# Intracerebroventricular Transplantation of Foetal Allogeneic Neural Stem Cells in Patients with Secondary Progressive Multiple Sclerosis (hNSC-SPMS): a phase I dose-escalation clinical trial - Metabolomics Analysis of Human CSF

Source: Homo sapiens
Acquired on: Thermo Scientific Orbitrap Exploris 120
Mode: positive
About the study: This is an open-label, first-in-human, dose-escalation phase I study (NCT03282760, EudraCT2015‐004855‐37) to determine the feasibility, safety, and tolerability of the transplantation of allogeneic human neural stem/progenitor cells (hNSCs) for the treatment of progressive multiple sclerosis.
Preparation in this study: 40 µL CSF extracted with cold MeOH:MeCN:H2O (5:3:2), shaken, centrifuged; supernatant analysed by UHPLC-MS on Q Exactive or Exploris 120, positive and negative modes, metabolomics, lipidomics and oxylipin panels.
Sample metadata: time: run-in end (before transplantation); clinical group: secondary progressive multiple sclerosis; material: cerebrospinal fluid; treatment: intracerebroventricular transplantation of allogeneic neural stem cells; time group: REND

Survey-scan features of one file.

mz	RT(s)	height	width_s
485.1129	112	1.5e5	9
281.2476	112	1.3e5	10
287.8889	112	2.7e5	6
94.0452	112	2.5e5	14
102.0341	112	3.2e5	10
722.1102	112	2.6e5	1
862.3497	112	1.7e5	1
124.0394	112	1.4e5	4
865.3483	112	1.1e5	2
118.0864	113	8.1e5	15
111.9685	113	4.0e5	9
766.9804	113	2.8e5	2
766.7571	113	2.6e5	3
862.7271	113	2.6e5	3
108.0152	113	2.5e5	8
174.9534	113	2.4e5	7
183.9879	113	2.2e5	1
859.6009	113	2.2e5	3
114.9672	113	2.2e5	6
257.1681	113	2.0e5	2
132.1020	113	1.3e5	13
112.5191	113	1.2e5	5
211.1441	113	6.2e5	2
68.9935	113	5.8e5	11
763.9789	113	2.0e5	3
102.5094	113	1.6e5	10
555.1764	113	1.5e5	11
272.2302	113	1.4e5	8
167.9986	113	1.3e5	6
117.5302	113	1.1e5	7
149.1173	113	6.6e5	2
862.6019	113	3.3e5	1
102.0552	113	2.3e5	8
966.6672	113	2.3e5	2
113.0169	113	2.2e5	7
405.2385	113	1.7e5	14
267.1956	113	1.1e5	13
272.0581	113	8.7e5	1
239.0890	113	8.2e5	1
212.1257	113	5.6e5	2
143.0485	113	5.5e5	1
764.2016	113	4.2e5	3
256.2635	113	2.0e5	13
859.7263	113	1.8e5	3
137.0962	113	1.8e5	1
103.5078	113	1.2e5	4
200.9724	113	9.6e4	8
77.9988	114	8.6e5	12
217.1911	114	7.4e5	1
119.0857	114	4.7e5	7
210.0891	114	3.7e5	1
287.1465	114	3.5e5	2
170.0964	114	2.2e5	16
195.9935	114	2.2e5	13
253.2162	114	2.0e5	14
764.0905	114	2.0e5	2
192.9762	114	1.9e5	4
328.9155	114	1.6e5	5
267.0427	114	1.6e5	2
862.4759	114	1.3e5	2
169.0858	114	1.3e5	7
123.9645	114	9.1e5	11
191.1155	114	7.7e5	1
90.0071	114	3.4e5	15
317.1936	114	3.4e5	1
89.0084	114	2.7e5	5
766.8684	114	2.7e5	4
859.4759	114	2.1e5	4
332.2877	114	1.5e5	18
183.0215	114	1.4e5	3
769.7582	114	1.4e5	2
143.0339	114	1.3e5	5
188.0004	114	1.2e5	6
110.5188	114	4.8e5	11
84.0445	114	3.7e5	13
465.1277	114	1.4e5	9
259.1541	114	1.3e5	2
594.1587	114	1.1e5	11
281.1724	114	8.9e4	3
344.2150	114	8.5e4	8
537.1497	114	7.1e4	2
88.5092	114	9.0e5	58
426.2182	114	4.4e5	14
554.1762	114	3.7e5	6
100.0759	114	3.2e5	13
142.5095	114	3.0e5	1
633.1508	114	2.6e5	12
559.1317	114	2.5e5	13
93.5039	114	1.8e5	5
171.1016	114	1.5e5	8
117.9597	114	1.5e5	5
153.0910	114	1.3e5	2
126.9721	114	1.0e5	6
225.1101	114	8.8e4	2
76.0393	114	8.3e4	4
285.2425	114	7.3e4	6
179.1067	114	6.9e4	2
241.1799	114	6.8e4	4
271.1515	115	7.6e5	1
184.1332	115	2.5e5	2
243.1568	115	1.8e5	1
630.1925	115	1.8e5	3
556.1737	115	1.1e5	6
153.1274	115	1.1e5	2
311.1466	115	8.2e4	1
140.9618	115	6.7e4	2
140.0683	115	4.2e5	7
137.1325	115	4.0e5	1
441.2461	115	3.1e5	2
156.9906	115	2.6e5	7
175.0341	115	1.3e5	2
227.1279	115	1.2e5	2
137.9875	115	1.1e5	9
389.1120	115	9.4e4	3
285.1309	115	7.9e4	1
365.1936	115	7.7e4	4
139.0410	115	7.3e4	7
267.1204	115	7.1e4	2
246.2428	115	7.7e5	1
198.1489	115	6.4e5	1
172.0056	115	1.9e5	8
155.9909	115	1.8e5	10
373.0981	115	1.7e5	9
196.0168	115	1.3e5	4
116.0151	115	6.8e4	3
269.1357	116	5.3e5	1
628.1952	116	4.5e5	12
239.1633	116	1.3e5	5
235.0942	116	1.1e5	3
152.0473	116	8.8e4	9
101.5090	116	7.4e4	5
209.1536	116	6.9e4	2
153.0547	116	3.8e5	1
250.1414	116	3.1e5	1
228.1595	116	2.4e5	1
171.0140	116	2.3e5	1
297.2425	116	2.2e5	18
109.5243	116	2.1e5	6
542.3220	116	1.6e5	3
197.0002	116	1.4e5	2
243.1954	116	6.4e4	2
130.5334	116	7.8e5	13
287.6331	116	3.2e5	2
345.2272	116	2.9e5	1
267.1566	116	2.8e5	2
127.1119	116	1.8e5	2
119.5231	116	1.8e5	8
225.0430	116	1.2e5	4
132.5313	116	1.2e5	9
158.9861	116	1.1e5	6
521.1364	116	1.1e5	6
227.1642	116	9.7e4	3
165.0910	116	9.2e4	4
145.1223	116	9.1e4	2
132.0657	116	6.8e4	4
111.5201	116	2.5e5	18
139.9633	116	2.4e5	2
199.1692	116	2.1e5	2
186.9810	116	2.0e5	5
138.9954	116	1.8e5	5
200.0005	116	1.4e5	5
142.9596	116	1.2e5	3
114.0664	116	1.0e5	16
279.2319	116	9.5e4	12
235.2057	116	9.1e4	10
224.0117	116	8.7e4	4
340.2847	116	8.1e4	10
160.9644	116	8.0e4	3
338.3420	116	6.5e4	4
177.0398	117	6.9e5	1
168.0550	117	6.1e5	1
180.9898	117	5.6e5	3
150.0444	117	4.5e5	1
169.0347	117	3.8e5	1
392.2586	117	3.1e5	8
191.0710	117	2.8e5	1
144.0656	117	2.5e5	15
192.0506	117	2.3e5	1
283.0304	117	1.9e5	2
383.2178	117	1.9e5	1
201.9910	117	1.6e5	2
130.5218	117	1.6e5	9
207.0868	117	1.5e5	1
151.0241	117	1.5e5	1
433.7724	117	1.5e5	8
304.8944	117	1.4e5	9
858.4947	117	1.3e5	6
181.9882	117	1.2e5	5
181.0720	117	1.1e5	12
219.0103	117	1.0e5	2
635.1485	117	9.9e4	10
135.0030	117	8.8e4	3
90.0551	117	8.5e4	2
668.1778	117	8.3e4	13
158.1539	117	8.0e4	6
434.8072	117	7.5e4	3
140.9958	117	7.1e4	3
129.9791	117	6.4e4	3
110.5205	117	8.0e5	10
152.9949	117	3.7e5	10
593.1580	117	1.8e5	15
139.9880	117	1.8e5	12
279.1202	117	1.3e5	2
544.3406	117	1.2e5	8
128.1071	117	9.7e4	3
151.1118	117	9.5e4	2
345.1887	117	8.8e4	2
84.0809	117	6.4e4	4
309.2272	117	9.1e5	1
109.5218	117	4.8e5	12
266.1727	117	3.7e5	1
519.1392	117	3.3e5	18
399.7643	117	1.3e5	10
418.7483	117	9.8e4	8
100.0140	117	8.7e4	4
116.5243	117	8.0e4	2
146.0812	117	6.3e4	3
207.0991	117	2.4e5	2
150.0563	117	1.6e5	1
349.2586	117	1.5e5	2
411.7585	117	1.5e5	9
478.3298	117	1.5e5	8
153.9933	117	1.0e5	2
420.7915	117	9.1e4	3
225.1486	117	7.3e4	12
118.0500	117	5.9e4	3
130.0500	117	5.3e4	3
239.0890	118	8.7e5	1
420.2576	118	5.8e5	9
198.1488	118	4.8e5	1
252.1570	118	4.5e5	1
111.5220	118	3.8e5	9
433.2654	118	2.8e5	7
431.7559	118	2.5e5	9
107.0705	118	1.9e5	2
434.3059	118	1.8e5	5
263.0577	118	1.3e5	1
406.2741	118	1.1e5	8
408.2577	118	8.6e5	8
220.1308	118	7.1e5	1
230.1751	118	6.2e5	1
177.1274	118	4.5e5	1
131.5336	118	3.4e5	12
367.2091	118	3.3e5	1
269.2112	118	3.2e5	18
301.1622	118	2.2e5	1
235.1540	118	2.0e5	1
101.0599	118	1.3e5	2
265.1410	118	1.1e5	6
414.2814	118	1.1e5	6
158.0964	118	1.0e5	20
217.1067	118	8.0e4	2
178.9907	118	7.6e4	3
307.1517	118	6.9e4	2
327.2167	118	3.0e5	1
433.7994	118	1.3e5	10
335.1669	118	1.2e5	4
783.1865	118	1.0e5	4
704.2118	118	7.8e4	1
407.2584	118	7.7e4	7
98.0163	118	7.3e4	3
127.0754	118	6.5e4	2
264.1570	119	6.8e5	2
279.2043	119	6.8e5	1
421.2655	119	6.6e5	9
242.1751	119	4.6e5	2
329.1935	119	4.1e5	1
251.1616	119	2.3e5	1
393.7401	119	1.6e5	9
434.2732	119	9.3e4	6
707.1698	119	8.7e4	7
213.0758	119	8.4e4	6
362.2256	119	8.0e4	7
365.1936	119	7.1e4	4
631.1936	119	7.1e4	1
209.1173	119	6.7e4	5
115.0731	119	6.0e5	1
520.1393	119	1.6e5	13
787.5429	119	1.5e5	6
392.7602	119	1.4e5	9
111.0806	119	9.3e4	1
860.5097	119	7.3e4	3
211.0965	119	5.6e5	1
202.0161	119	4.2e5	1
179.0638	119	4.2e5	1
73.0467	119	2.7e5	2
91.0575	119	2.1e5	1
268.0631	119	2.0e5	1
203.0855	119	1.4e5	2
667.1770	119	1.2e5	11
812.0470	119	1.2e5	9
293.1724	119	1.1e5	2
223.1314	119	9.6e4	5
223.9884	119	3.3e5	18
139.0754	119	2.4e5	1
405.7504	119	2.0e5	8
391.2844	119	1.6e5	7
249.1097	119	1.2e5	3
413.2667	119	1.0e5	9
537.1501	119	7.3e4	4
185.0809	119	5.9e4	2
158.0812	119	5.8e4	2
230.2478	120	4.1e5	1
301.2850	120	2.7e5	1
205.0171	120	2.1e5	12
433.2978	120	2.1e5	7
290.2691	120	1.8e5	1
413.7797	120	1.6e5	5
181.1587	120	1.4e5	1
424.7664	120	1.3e5	8
397.3246	120	1.1e5	11
263.1255	120	8.9e4	3
253.1799	120	6.4e4	2
237.1460	120	5.9e4	2
255.1202	120	3.5e5	1
198.1853	120	1.7e5	2
99.0806	120	1.4e5	2
163.9905	120	1.3e5	11
327.2531	120	8.8e4	9
141.9834	120	8.7e4	5
245.2112	120	8.5e4	4
400.2659	120	8.1e4	6
197.1173	120	7.4e4	6
179.1067	120	7.1e4	3
432.7638	120	5.1e5	9
183.1379	120	4.1e5	1
161.0961	120	3.4e5	1
119.0138	120	2.4e5	13
115.0769	120	2.4e5	1
165.1274	120	2.0e5	2
201.1485	120	1.6e5	1
394.2418	120	9.2e4	4
241.1799	120	8.0e4	2
405.2848	120	8.2e5	2
151.1230	120	3.8e5	1
389.2512	120	3.2e5	1
250.6189	120	1.9e5	1
788.0447	120	1.2e5	8
702.2142	120	1.2e5	11
369.2635	120	1.2e5	1
384.2957	120	1.1e5	1
295.1518	120	1.0e5	3
556.1735	120	8.3e4	12
538.1455	120	7.9e4	6
283.1904	120	7.9e4	12
118.0501	120	7.6e4	2
146.0809	120	7.4e4	2
800.6730	121	5.9e4	6
212.1645	121	6.0e5	1
234.1465	121	5.5e5	1
785.6530	121	4.4e5	11
230.1056	121	3.2e5	2
422.3114	121	3.1e5	1
288.2534	121	2.5e5	2
135.0029	121	7.8e4	2
187.1263	121	7.1e4	7
178.9907	121	5.4e4	2
251.1255	121	5.3e4	2
285.0945	121	4.9e5	1
221.1148	121	2.6e5	2
787.0386	121	2.1e5	9
288.2898	121	1.7e5	3
420.2898	121	1.5e5	7
341.3051	121	8.1e4	16
100.1123	121	8.0e4	4
407.8477	121	7.9e4	8
335.1669	121	7.8e4	2
419.2591	121	6.8e4	3
181.1223	121	1.4e5	8
147.9774	121	1.3e5	15
383.2043	121	1.0e5	10
706.5946	121	1.0e5	6
297.1673	121	8.1e4	1
434.8073	121	7.6e4	3
419.7658	121	7.1e4	3
123.9645	122	8.6e5	4
293.1959	122	8.1e5	1
186.1308	122	3.8e5	8
310.2225	122	2.0e5	1
428.7709	122	1.2e5	7
521.1367	122	9.8e4	5
327.2145	122	7.0e4	1
788.5587	122	5.8e4	5
732.6104	122	3.1e5	11
757.6224	122	2.5e5	11
786.6568	122	1.8e5	13
263.1253	122	1.3e5	2
286.2741	122	9.4e4	2
241.1435	122	8.7e4	6
822.6371	122	8.2e4	14
741.1961	122	7.2e4	4
300.2614	122	6.4e4	6
200.9724	122	6.4e4	3
412.2599	122	5.9e4	2
818.5679	122	5.9e4	2
369.3518	122	5.3e4	3
199.1304	122	2.8e5	1
355.1322	122	2.2e5	1
365.2989	122	1.7e5	8
812.5530	122	1.4e5	4
